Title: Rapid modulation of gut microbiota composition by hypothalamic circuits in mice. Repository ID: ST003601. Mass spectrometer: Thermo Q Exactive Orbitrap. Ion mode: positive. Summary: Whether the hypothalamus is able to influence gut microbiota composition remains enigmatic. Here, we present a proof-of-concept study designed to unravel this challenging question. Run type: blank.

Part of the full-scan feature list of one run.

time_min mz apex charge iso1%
24.07 61.0287 1.3e5 - -
24.07 89.0709 6.6e4 - -
24.07 259.9339 2.6e4 - -
24.07 185.9828 2.4e4 - -
24.07 279.9336 1.4e4 - -
24.07 90.0932 1.3e4 - -
24.07 303.8845 1.2e4 - -
24.13 96.0637 2.7e5 - -
24.13 102.0549 1.7e5 1 6
24.13 83.0393 1.1e5 - -
24.13 82.0526 4.4e4 - -
24.13 100.0790 2.1e4 - -
24.13 159.1240 1.9e4 - -
24.13 477.3093 1.8e4 - -
24.13 189.0521 1.5e4 - -
24.13 179.1178 1.4e4 - -
24.13 156.0655 1.3e4 - -
24.13 122.5470 1.3e4 - -
24.13 71.0605 1.3e4 - -
24.13 244.1904 1.2e4 - -
24.13 137.1074 1.1e4 - -
24.13 108.0808 1.0e4 - -
24.18 371.9302 1.6e4 - -
24.18 321.8843 1.0e4 - -
24.23 166.0863 1.8e4 - -
24.23 174.9380 1.8e4 - -
24.23 152.0819 1.2e4 - -
24.34 60.0811 2.2e5 - -
24.34 100.0791 1.9e4 - -
24.34 165.1022 1.8e4 - -
24.34 70.0652 1.6e4 - -
24.34 89.0596 1.6e4 - -
24.34 271.9582 1.4e4 - -
24.34 115.1229 1.3e4 - -
24.34 153.0327 1.1e4 - -
24.34 85.0842 1.0e4 - -
24.40 83.0804 1.4e5 - -
24.40 146.1175 4.2e4 - -
24.40 112.0757 2.7e4 - -
24.40 144.9762 1.8e4 - -
24.40 105.0386 1.7e4 - -
24.40 296.9235 1.7e4 - -
24.40 304.8937 1.6e4 - -
24.40 147.9773 1.2e4 - -
24.45 75.0998 2.5e5 - -
24.45 69.0448 1.8e5 - -
24.45 151.0964 1.8e5 - -
24.45 82.0526 4.7e4 - -
24.45 182.1387 4.1e4 - -
24.45 91.0947 3.4e4 - -
24.45 108.0573 2.1e4 - -
24.45 164.9204 2.0e4 - -
24.45 97.0477 1.2e4 - -
24.45 138.9533 1.2e4 - -
24.45 156.0767 1.1e4 - -
24.51 243.9414 2.4e4 - -
24.51 113.1073 1.7e4 - -
24.51 132.0555 1.3e4 - -
24.56 60.0447 2.0e5 - -
24.56 175.9541 6.9e4 - -
24.61 136.0617 4.4e4 - -
24.61 210.9637 1.2e4 - -
24.67 94.0526 3.9e5 - -
24.67 108.0682 3.3e5 - -
24.67 132.9872 5.8e4 - -
24.67 268.9803 2.8e4 - -
24.67 81.0508 1.7e4 - -
24.67 199.9907 1.4e4 - -
24.67 184.0732 1.4e4 - -
24.67 91.0416 1.4e4 - -
24.67 71.0241 1.3e4 - -
24.67 170.0924 1.1e4 - -
24.72 84.0574 4.0e5 - -
24.72 96.0637 2.8e5 - -
24.72 95.0633 3.8e4 - -
24.72 183.9650 2.5e4 - -
24.72 117.0739 1.8e4 - -
24.72 165.0879 1.7e4 - -
24.72 304.1750 1.4e4 - -
24.77 64.0181 1.5e4 - -
24.77 108.0808 1.3e4 - -
24.77 180.1018 1.2e4 - -
24.77 134.0965 1.2e4 - -
24.77 80.0260 1.1e4 - -
24.82 94.0525 3.9e5 - -
24.82 83.0805 1.3e5 - -
24.82 191.9281 2.4e4 - -
24.82 156.1132 1.3e4 - -
24.82 67.0373 1.2e4 - -
24.82 133.0858 1.1e4 - -
24.82 158.0929 1.0e4 - -
24.88 83.0394 9.4e4 - -
24.88 260.9315 1.6e4 - -
24.88 242.9097 1.4e4 - -
24.88 253.8969 1.3e4 - -
24.88 124.0585 1.2e4 - -
24.88 241.9612 1.0e4 - -
24.93 134.0633 1.1e5 - -
24.93 84.0441 2.6e4 - -
24.93 108.0573 1.9e4 - -
24.93 184.0176 1.2e4 - -
24.93 338.8745 1.0e4 - -
24.99 66.0340 1.9e5 - -
24.99 151.0352 6.0e4 - -
24.99 195.9934 5.7e4 - -
24.99 195.0054 3.1e4 - -
24.99 226.2104 1.3e4 - -
25.04 83.0403 1.3e5 - -
25.04 61.0287 1.1e5 - -
25.04 196.0038 2.6e4 - -
25.04 328.9041 1.8e4 - -
25.04 251.9562 1.7e4 - -
25.04 95.0360 1.4e4 - -
25.04 284.8943 1.4e4 - -
25.09 84.0574 3.7e5 - -
25.09 151.0964 1.4e5 - -
25.09 273.9785 1.4e4 - -
25.09 137.1074 1.4e4 - -
25.15 108.0681 3.8e5 - -
25.15 67.0418 3.2e5 - -
25.15 83.0804 1.4e5 - -
25.15 81.0425 1.3e5 - -
25.15 225.2072 1.1e5 - -
25.15 142.9481 5.2e4 - -
25.15 433.2830 1.6e4 - -
25.15 166.1074 1.6e4 - -
25.15 167.9984 1.3e4 - -
25.15 133.1052 1.2e4 - -
25.15 146.0923 1.0e4 - -
25.20 123.9407 2.7e5 - -
25.20 60.0447 2.2e5 - -
25.20 66.0340 1.9e5 - -
25.20 136.0617 5.4e4 - -
25.20 223.9615 3.3e4 - -
25.25 96.0637 3.2e5 - -
25.25 83.0727 2.0e4 - -
25.25 134.0712 1.7e4 - -
25.25 154.1226 1.4e4 - -
25.25 132.0554 1.4e4 - -
25.25 152.0998 1.2e4 - -
25.25 120.0808 1.2e4 - -
25.25 183.9819 1.1e4 - -
25.25 140.9911 1.1e4 - -
25.31 84.0574 3.9e5 - -
25.31 94.0525 3.9e5 - -
25.31 82.0527 6.5e4 - -
25.31 216.0065 2.1e4 - -
25.31 222.0162 1.6e4 - -
25.31 108.0566 1.6e4 - -
25.31 260.0072 1.6e4 - -
25.31 208.9489 1.4e4 - -
25.31 184.9897 1.3e4 - -
25.31 226.9747 1.3e4 - -
25.36 83.0810 6.1e4 - -
25.36 80.0260 1.7e4 - -
25.36 152.0818 1.6e4 - -
25.36 212.9857 1.2e4 - -
25.36 114.0550 1.0e4 - -
25.41 62.0603 1.2e4 - -
25.52 61.0287 1.1e5 - -
25.52 156.0654 1.4e4 - -
25.52 200.9721 1.2e4 - -
25.52 331.9147 9.8e3 - -
25.57 108.0682 4.3e5 - -
25.57 74.0601 4.1e5 - -
25.57 60.0810 2.4e5 - -
25.57 75.0998 2.0e5 - -
25.57 88.1120 8.5e4 - -
25.57 311.9133 2.5e4 - -
25.57 144.9881 2.3e4 - -
25.57 170.1286 1.8e4 - -
25.57 106.9505 1.7e4 - -
25.57 225.9198 1.6e4 - -
25.63 75.0935 2.1e4 - -
25.63 210.9162 1.4e4 - -
25.68 84.0574 3.9e5 - -
25.68 166.1226 2.3e4 - -
25.68 190.9791 2.2e4 - -
25.68 126.1276 1.8e4 - -
25.68 81.0509 1.6e4 - -
25.68 196.1261 1.5e4 - -
25.68 123.0997 1.3e4 - -
25.73 66.0340 1.9e5 - -
25.73 82.0527 5.3e4 - -
25.73 81.0257 4.4e4 - -
25.73 108.0574 2.5e4 - -
25.79 74.0985 3.2e4 - -
25.79 97.0670 1.4e4 - -
25.79 237.0197 1.3e4 - -
25.79 355.8642 1.3e4 - -
25.84 284.9526 2.1e4 - -
25.84 91.0290 2.1e4 - -
25.84 139.1229 2.0e4 - -
25.84 240.0961 1.7e4 - -
25.84 304.8935 1.3e4 - -
25.84 65.0130 1.3e4 - -
25.84 81.0548 1.2e4 - -
25.89 183.9746 1.6e4 - -
25.94 207.9506 1.7e4 - -
25.94 179.1177 1.3e4 - -
